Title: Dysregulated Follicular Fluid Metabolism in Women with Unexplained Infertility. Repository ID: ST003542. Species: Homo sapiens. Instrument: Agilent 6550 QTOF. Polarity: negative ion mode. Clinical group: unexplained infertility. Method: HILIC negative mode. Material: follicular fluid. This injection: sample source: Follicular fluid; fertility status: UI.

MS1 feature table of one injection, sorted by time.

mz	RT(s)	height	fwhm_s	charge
103.9195	545	3.1e2	7	-
292.8705	545	2.6e2	11	-
177.0201	548	1.0e3	21	-
274.9885	548	5.8e2	7	-
206.9897	548	5.6e2	21	-
208.9852	548	4.8e2	12	-
356.9842	548	3.0e2	10	-
339.0005	549	3.4e2	17	-
334.9918	549	3.3e2	13	-
341.0030	551	6.5e2	14	-
137.0238	551	5.6e2	23	-
140.9963	551	4.4e2	9	-
306.9994	551	3.5e2	11	-
217.8493	552	8.2e2	58	-
256.8219	552	7.3e2	40	-
222.8399	552	4.7e2	14	-
182.9873	553	3.2e2	15	-
447.0559	554	9.9e2	44	-
129.0378	554	9.7e2	11	-
178.9872	554	4.9e2	14	-
247.0010	554	4.8e2	4	-
263.8531	554	3.8e2	19	-
236.9908	555	6.7e2	19	-
291.0120	555	6.0e2	10	-
272.9897	555	3.6e2	15	-
115.9205	555	3.0e2	16	-
308.9991	556	6.0e2	27	-
335.9300	556	3.8e2	23	-
390.9993	556	3.1e2	8	-
264.9922	557	6.1e2	16	-
253.8262	557	5.6e2	109	-
326.9895	557	5.2e2	8	-
324.9950	557	4.3e2	14	-
207.8362	557	2.9e2	12	-
283.2639	559	7.2e2	116	-
306.9954	559	3.8e2	10	-
194.0817	560	7.1e2	57	-
276.9909	560	4.7e2	30	-
250.9976	560	4.4e2	10	-
358.9980	560	4.1e2	12	-
265.8481	560	4.0e2	17	-
218.9889	563	8.2e2	39	-
146.9901	563	7.9e2	11	-
247.0412	563	5.3e2	8	-
153.0186	564	7.7e2	72	-
244.9852	564	5.1e2	24	-
211.0002	564	4.8e2	17	-
130.9678	565	7.2e2	25	-
334.9971	565	3.7e2	9	-
142.9924	566	5.8e2	36	-
123.0080	566	5.6e2	36	-
318.9986	566	4.5e2	16	-
202.9945	566	4.2e2	13	-
157.8622	566	3.6e2	32	-
247.0015	567	6.9e2	8	-
186.9942	567	6.1e2	14	-
232.9856	567	4.9e2	32	-
242.9843	568	7.8e2	9	-
236.9938	568	7.4e2	12	-
109.0289	568	6.4e2	42	-
341.0043	568	6.3e2	7	-
164.9976	568	6.2e2	23	-
137.0242	568	6.1e2	23	-
264.9896	568	5.8e2	8	-
147.0063	568	5.2e2	16	-
339.0089	568	4.0e2	14	-
189.0001	568	3.6e2	8	-
329.0770	569	5.9e2	18	-
196.9852	571	6.7e2	17	-
221.1186	571	6.3e2	36	-
373.0104	571	6.1e2	13	-
276.9942	571	5.6e2	20	-
140.9947	571	4.4e2	24	-
224.8029	571	4.2e2	11	-
115.9196	571	3.3e2	12	-
179.8377	572	4.8e2	7	-
176.9997	574	6.4e2	21	-
136.8903	574	6.3e2	51	-
241.0078	574	3.8e2	15	-
285.0411	574	3.1e2	22	-
176.0450	575	6.0e2	17	-
268.9904	575	5.3e2	14	-
274.9759	575	4.0e2	13	-
373.9038	575	3.9e2	14	-
186.8728	577	5.3e2	75	-
248.9706	578	9.6e2	22	-
266.9881	578	6.2e2	40	-
371.9070	578	3.5e2	7	-
632.2046	579	6.7e2	34	-
305.0231	579	4.2e2	32	-
336.9930	579	3.9e2	7	-
145.0097	579	3.7e2	23	-
116.9277	580	5.6e2	40	-
323.0117	583	6.3e2	21	-
198.9996	583	6.0e2	25	-
373.0024	583	4.3e2	13	-
259.0025	584	5.8e2	13	-
138.8598	584	5.6e2	43	-
302.9900	584	4.6e2	12	-
326.0298	584	4.0e2	22	-
255.2290	586	6.9e2	13	-
188.9973	586	3.6e2	21	-
142.9901	586	3.1e2	16	-
224.9976	587	1.0e3	9	-
262.9928	588	7.0e2	38	-
252.9912	588	5.2e2	14	-
277.1833	588	3.4e2	10	-
236.9950	589	9.0e2	22	-
247.0416	589	7.4e2	21	-
296.9955	589	4.2e2	27	-
320.9893	589	4.1e2	9	-
261.8093	589	3.7e2	13	-
257.0721	589	3.3e2	19	-
176.9980	590	6.0e2	13	-
306.9955	590	4.6e2	15	-
176.0117	590	4.0e2	17	-
159.1017	590	3.9e2	13	-
170.0167	590	3.5e2	7	-
245.0018	591	8.8e2	13	-
222.8421	592	6.1e2	55	-
157.0107	592	3.5e2	14	-
341.0037	594	9.5e2	13	-
214.9948	594	6.8e2	27	-
268.9868	594	5.2e2	15	-
329.0798	594	3.9e2	7	-
277.1803	594	3.8e2	11	-
270.9812	595	7.0e2	24	-
222.9994	595	6.7e2	15	-
407.2802	595	5.9e2	37	-
140.9966	595	5.6e2	15	-
307.0019	595	5.0e2	19	-
149.0042	595	5.0e2	11	-
144.9919	595	4.6e2	17	-
184.8726	598	8.5e2	12	-
171.0196	598	5.0e2	11	-
109.0279	598	4.7e2	15	-
263.8514	598	3.4e2	15	-
255.0792	599	8.2e2	17	-
137.0233	599	7.3e2	15	-
339.0074	599	5.9e2	15	-
206.0060	599	3.4e2	8	-
266.9885	600	1.0e3	14	-
165.8363	600	3.2e2	13	-
177.0191	601	8.5e2	33	-
256.9856	601	6.3e2	8	-
181.8374	601	6.1e2	35	-
280.9846	601	5.5e2	11	-
285.0395	601	4.3e2	14	-
311.1671	601	3.9e2	11	-
251.0929	601	3.2e2	13	-
122.0244	602	5.8e2	39	-
152.9971	602	4.7e2	12	-
190.0141	602	4.5e2	32	-
228.9911	603	1.1e3	46	-
214.9915	603	6.2e2	6	-
369.0002	603	4.8e2	9	-
139.0030	603	4.3e2	36	-
184.8754	604	1.1e3	142	-
226.9959	604	7.1e2	10	-
284.9984	604	5.9e2	8	-
387.0249	604	5.1e2	12	-
178.9924	607	8.4e2	46	-
211.0012	607	6.6e2	15	-
147.0077	607	6.5e2	22	-
127.0026	607	6.2e2	66	-
210.9747	607	6.1e2	14	-
278.9884	607	5.0e2	10	-
279.0072	607	4.8e2	9	-
356.9940	607	4.6e2	9	-
355.0130	609	6.9e2	31	-
326.9905	609	6.1e2	42	-
327.0052	609	5.2e2	9	-
442.1026	609	4.9e2	18	-
390.9971	609	4.4e2	16	-
341.0007	610	8.5e2	22	-
146.9838	610	6.5e2	14	-
261.8112	610	5.2e2	27	-
257.0748	610	5.1e2	6	-
134.9903	610	3.9e2	13	-
383.0140	610	3.5e2	14	-
236.9912	611	1.0e3	13	-
440.1045	611	9.9e2	46	-
220.8448	611	9.7e2	34	-
186.9937	611	9.7e2	10	-
265.0793	611	9.3e2	12	-
240.9890	611	5.6e2	12	-
193.0509	611	5.2e2	8	-
566.9693	611	4.9e2	28	-
183.0300	611	4.6e2	51	-
141.0189	611	2.7e2	9	-
132.9951	612	9.6e2	113	-
218.9917	612	7.9e2	6	-
286.9916	612	7.1e2	9	-
199.0015	612	5.8e2	18	-
294.9866	612	5.4e2	5	-
345.0048	612	4.6e2	10	-
337.0310	612	3.7e2	12	-
229.1438	612	3.6e2	23	-
206.9975	613	7.6e2	18	-
193.0337	613	7.5e2	5	-
260.9952	613	6.0e2	23	-
239.0115	613	3.7e2	18	-
291.0035	614	1.1e3	18	-
323.0099	614	1.0e3	26	-
373.0057	614	6.3e2	16	-
324.9914	614	6.0e2	19	-
303.0723	614	5.9e2	22	-
159.0240	614	4.2e2	18	-
157.0106	614	3.9e2	10	-
114.0195	614	3.9e2	15	-
178.9900	615	1.1e3	13	-
226.9959	615	5.7e2	10	-
335.0403	615	5.4e2	37	-
178.8230	615	5.2e2	13	-
221.1191	615	4.3e2	9	-
139.0020	615	4.0e2	14	-
337.2388	615	3.1e2	11	-
266.1013	616	1.0e3	42	-
284.9961	616	6.7e2	29	-
255.1587	616	5.0e2	23	-
233.0040	616	4.3e2	10	-
152.9967	619	6.3e2	22	-
353.0030	619	5.9e2	15	-
171.0198	619	5.6e2	16	-
118.9932	619	3.7e2	19	-
262.9938	621	1.0e3	18	-
167.0205	621	7.0e2	40	-
222.8415	621	6.1e2	51	-
146.0247	621	5.2e2	23	-
234.9973	621	5.2e2	11	-
383.0078	621	4.3e2	29	-
109.0284	621	4.1e2	8	-
146.9877	622	9.0e2	55	-
298.9879	622	6.1e2	16	-
321.0146	622	6.1e2	15	-
221.1158	622	4.4e2	18	-
244.9885	623	1.1e3	19	-
122.0248	623	4.4e2	16	-
646.2447	623	4.2e2	29	-
232.9856	625	8.7e2	56	-
345.0891	625	4.6e2	21	-
382.9990	625	3.6e2	19	-
257.0694	625	3.4e2	9	-
158.9801	626	6.6e2	18	-
222.9957	626	6.4e2	21	-
164.9972	626	5.3e2	42	-
137.0056	626	5.3e2	36	-
349.0098	626	4.7e2	13	-
233.0664	626	4.1e2	26	-
149.0034	626	3.3e2	10	-
247.0144	628	1.1e3	12	-
274.9927	628	7.1e2	32	-
266.9824	628	7.1e2	9	-
140.9955	628	6.9e2	26	-
209.0056	628	6.7e2	7	-
182.9876	628	6.6e2	34	-
144.0449	628	6.6e2	44	-
208.9841	628	6.3e2	27	-
337.0300	628	5.7e2	25	-
351.1277	628	5.4e2	39	-
271.0162	628	4.6e2	12	-
236.9905	631	1.1e3	16	-
128.9962	631	8.3e2	84	-
282.9935	631	6.0e2	30	-
135.8946	631	5.0e2	10	-
351.0058	632	5.7e2	57	-
442.1027	632	3.8e2	8	-
292.9867	633	6.9e2	5	-
198.9987	633	6.5e2	19	-
309.1707	633	5.1e2	21	-
193.0880	633	3.8e2	16	-
371.9049	633	2.9e2	8	-
218.9948	634	9.5e2	17	-
286.9905	634	7.2e2	11	-
255.0787	634	4.6e2	24	-
194.9887	635	1.1e3	33	-
151.0069	635	8.8e2	30	-
448.0610	635	5.0e2	52	-
253.1445	635	4.3e2	14	-
369.0292	635	4.0e2	23	-
193.0339	636	8.6e2	19	-
114.0196	636	3.1e2	9	-
127.0496	637	4.9e2	28	-
237.1121	637	4.0e2	11	-
317.0988	638	9.8e2	72	-
206.9998	638	9.5e2	29	-
256.8211	638	7.0e2	107	-
147.0067	638	6.5e2	38	-
238.9947	638	5.3e2	24	-
335.0354	638	3.9e2	11	-
186.8739	638	3.6e2	5	-
177.0182	640	8.1e2	45	-
202.9936	640	7.1e2	54	-
273.0027	640	6.9e2	20	-
200.8043	640	6.1e2	47	-
285.0405	640	5.7e2	17	-
241.1461	640	4.6e2	16	-
344.9932	640	4.5e2	9	-
245.0924	640	2.9e2	10	-
218.9909	644	1.1e3	11	-
224.9933	644	1.1e3	10	-
182.9883	644	8.5e2	24	-
320.9981	644	7.2e2	14	-
128.0104	644	6.8e2	20	-
292.9921	644	5.6e2	13	-
212.9699	644	5.3e2	19	-
130.0654	644	4.9e2	21	-
183.0266	644	4.0e2	11	-
371.1019	644	3.3e2	9	-
176.9960	645	1.1e3	33	-
144.9912	645	9.6e2	38	-
210.9994	645	8.4e2	22	-
331.0030	645	7.7e2	10	-
351.1241	645	6.9e2	31	-
258.8186	645	6.6e2	120	-
203.7993	645	5.5e2	63	-
367.0077	645	5.2e2	22	-
101.0235	645	4.3e2	13	-
157.0133	645	3.9e2	10	-
378.9970	646	5.9e2	10	-
389.0074	646	4.0e2	7	-
112.9850	647	9.7e2	136	-
306.9998	647	9.4e2	21	-
196.9847	647	8.2e2	25	-
197.0033	647	7.4e2	4	-
276.9348	647	4.5e2	16	-
376.9837	647	3.6e2	21	-
148.9838	647	2.9e2	5	-
198.9902	648	7.7e2	9	-
252.9933	648	7.6e2	48	-
115.0022	648	6.6e2	18	-
278.9879	648	6.2e2	19	-
333.0041	648	6.0e2	17	-
324.9945	648	5.4e2	16	-
369.0360	648	4.3e2	22	-
271.0194	648	4.1e2	11	-
194.9857	649	9.5e2	9	-
240.9917	649	8.9e2	18	-
145.0104	649	7.4e2	28	-
238.0493	649	3.3e2	24	-
212.9955	650	7.4e2	10	-
279.0092	650	5.6e2	13	-
620.3011	650	5.6e2	47	-
317.0004	650	5.1e2	6	-
130.0508	650	5.0e2	8	-
139.0035	650	4.9e2	11	-
157.0086	650	4.6e2	10	-
218.9940	651	1.0e3	7	-
286.9883	651	8.3e2	12	-
234.9900	651	6.1e2	7	-
137.0237	651	5.5e2	7	-
186.8733	651	4.5e2	22	-
512.2992	651	3.3e2	22	-
260.9923	654	6.8e2	13	-
284.9998	654	6.4e2	30	-
185.0020	654	5.5e2	14	-
257.1749	655	9.0e2	40	-
351.0057	655	8.2e2	21	-
344.9973	655	6.6e2	13	-
305.0217	655	5.5e2	19	-
401.0070	655	4.8e2	23	-
325.1803	655	4.6e2	11	-
300.9945	656	1.1e3	33	-
264.0898	656	9.0e2	14	-
253.8261	656	6.5e2	97	-
198.9991	657	1.1e3	15	-
179.8396	657	7.2e2	36	-
369.0008	657	6.4e2	23	-
144.0442	657	5.6e2	21	-
364.9879	657	4.5e2	6	-
156.9926	657	4.2e2	8	-
220.8092	657	3.6e2	10	-
422.9976	657	3.6e2	6	-
123.0079	658	6.4e2	56	-
194.0811	658	5.7e2	22	-
158.9767	658	5.0e2	16	-
122.0258	658	4.5e2	13	-
310.9995	658	3.7e2	6	-
265.1479	659	7.6e2	26	-
373.0787	659	6.8e2	26	-
271.0172	659	5.8e2	28	-
221.1182	659	4.5e2	25	-
646.2431	659	4.3e2	44	-
373.9022	659	4.1e2	12	-
282.0396	660	5.5e2	5	-
326.9930	661	1.1e3	20	-
255.1593	661	9.1e2	35	-
285.0035	661	7.4e2	8	-
278.9934	661	5.7e2	8	-
161.0044	661	4.2e2	19	-
326.0258	662	5.8e2	16	-
427.2615	662	4.8e2	12	-
373.0079	663	1.1e3	49	-
343.9948	663	8.8e2	57	-
353.0129	663	8.0e2	12	-
339.0052	663	7.8e2	37	-
337.0295	663	5.9e2	24	-
212.9683	663	4.2e2	11	-
258.9930	666	1.1e3	13	-
207.0060	666	9.8e2	9	-
